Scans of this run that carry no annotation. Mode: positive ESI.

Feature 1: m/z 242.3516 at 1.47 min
mz,intensity
158.004,16
182.964,14
198.941,64
200.974,47
201.975,11
202.972,11
214.919,20
216.952,33
217.953,11
218.949,15
218.985,100
219.986,23
220.974,13
220.982,22
224.991,24
234.963,32
235.963,9
236.960,14

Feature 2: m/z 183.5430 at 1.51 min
mz,intensity
153.010,44
154.968,54
162.995,85
163.995,36
164.992,24
172.979,100
173.980,30
174.977,28
176.970,28

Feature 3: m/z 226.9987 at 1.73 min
mz,intensity
158.965,100
174.939,6
176.969,4

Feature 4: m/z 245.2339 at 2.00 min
mz,intensity
176.969,15
186.101,96
209.093,31
230.091,100
231.094,13

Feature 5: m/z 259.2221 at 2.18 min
mz,intensity
161.064,4
163.061,4
170.082,6
176.969,3
184.085,7
185.093,4
202.181,7
211.109,6
212.080,10
213.088,14
223.109,22
241.120,6
244.107,100
245.110,13
250.166,3

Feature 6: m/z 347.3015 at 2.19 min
mz,intensity
176.969,2
202.181,2
223.109,2
244.107,4
245.110,2
250.166,2
259.130,100
260.134,12
266.161,4
288.133,2
314.112,2
317.136,2
332.123,2

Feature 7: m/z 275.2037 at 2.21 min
mz,intensity
173.574,66
176.970,37
260.134,100

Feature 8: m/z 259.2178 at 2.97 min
mz,intensity
170.082,8
176.969,4
184.085,8
185.093,3
202.181,20
211.109,6
212.080,10
213.088,13
218.104,4
223.109,21
224.112,4
241.120,8
244.107,100
245.110,11

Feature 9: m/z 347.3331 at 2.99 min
mz,intensity
174.075,3
213.088,2
259.130,100
260.134,11
266.161,2
275.125,5
288.133,6
314.113,2
317.136,4
332.123,3
344.770,2

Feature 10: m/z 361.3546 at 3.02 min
mz,intensity
176.970,7
259.130,100
347.147,7

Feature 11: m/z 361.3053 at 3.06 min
mz,intensity
224.129,39
236.114,43
246.099,100
257.249,87
347.147,54

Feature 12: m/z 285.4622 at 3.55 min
mz,intensity
176.970,23
239.140,29
252.112,36
258.096,41
270.123,100

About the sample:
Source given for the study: environmental samples
Study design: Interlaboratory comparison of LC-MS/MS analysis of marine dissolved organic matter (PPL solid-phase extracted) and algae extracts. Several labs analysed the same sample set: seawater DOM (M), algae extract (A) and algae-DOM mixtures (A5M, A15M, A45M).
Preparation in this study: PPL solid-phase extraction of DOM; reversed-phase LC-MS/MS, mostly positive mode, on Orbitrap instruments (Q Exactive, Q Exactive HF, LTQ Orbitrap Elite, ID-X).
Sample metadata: method: laboratory 23; material: marine dissolved organic matter, PPL extract; extract: PPL solid-phase extraction
Project: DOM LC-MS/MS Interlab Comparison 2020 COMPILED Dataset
